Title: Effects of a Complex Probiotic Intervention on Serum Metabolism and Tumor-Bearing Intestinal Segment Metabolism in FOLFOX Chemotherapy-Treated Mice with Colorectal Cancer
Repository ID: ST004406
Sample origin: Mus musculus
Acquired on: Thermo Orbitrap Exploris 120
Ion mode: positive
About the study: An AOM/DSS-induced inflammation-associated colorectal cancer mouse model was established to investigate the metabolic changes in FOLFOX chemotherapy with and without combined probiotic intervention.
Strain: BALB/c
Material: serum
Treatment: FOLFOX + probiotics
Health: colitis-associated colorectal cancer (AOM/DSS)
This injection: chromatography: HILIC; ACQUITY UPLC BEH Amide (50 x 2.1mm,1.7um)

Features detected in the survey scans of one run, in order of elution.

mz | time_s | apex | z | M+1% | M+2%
710.659 | 183 | 1.2e5 | - | - | -
77.927 | 183 | 1.2e5 | - | - | -
220.901 | 183 | 1.1e5 | - | - | -
572.883 | 183 | 1.1e5 | - | - | -
456.831 | 183 | 1.1e5 | - | - | -
222.823 | 183 | 1.1e5 | - | - | -
313.900 | 183 | 1.0e5 | - | - | -
178.863 | 183 | 9.9e4 | - | - | -
416.761 | 183 | 9.7e4 | - | - | -
321.131 | 183 | 9.0e4 | - | - | -
98.926 | 183 | 8.9e4 | - | - | -
314.845 | 183 | 8.8e4 | - | - | -
96.928 | 183 | 2.2e6 | - | - | -
387.936 | 183 | 2.0e6 | - | - | -
395.098 | 183 | 1.4e6 | - | - | -
84.911 | 183 | 1.4e6 | - | - | -
412.764 | 183 | 1.2e6 | - | - | -
289.959 | 183 | 9.0e5 | - | - | -
130.086 | 183 | 6.3e5 | - | - | -
86.909 | 183 | 6.1e5 | - | - | -
389.935 | 183 | 5.4e5 | - | - | -
427.871 | 183 | 4.1e5 | - | - | -
345.926 | 183 | 3.8e5 | - | - | -
525.849 | 183 | 2.9e5 | - | - | -
670.718 | 183 | 2.7e5 | - | - | -
112.896 | 183 | 2.5e5 | - | - | -
770.681 | 183 | 2.4e5 | - | - | -
291.957 | 183 | 2.2e5 | - | - | -
796.526 | 183 | 1.9e5 | - | - | -
247.949 | 183 | 1.8e5 | - | - | -
844.525 | 183 | 1.5e5 | - | - | -
294.879 | 183 | 1.5e5 | - | - | -
672.697 | 183 | 1.5e5 | - | - | -
550.676 | 183 | 1.4e5 | - | - | -
809.633 | 183 | 1.3e5 | - | - | -
385.861 | 183 | 1.3e5 | - | - | -
216.978 | 183 | 1.3e5 | - | - | -
772.662 | 183 | 1.3e5 | - | - | -
798.540 | 183 | 1.0e5 | - | - | -
375.804 | 183 | 8.9e4 | - | - | -
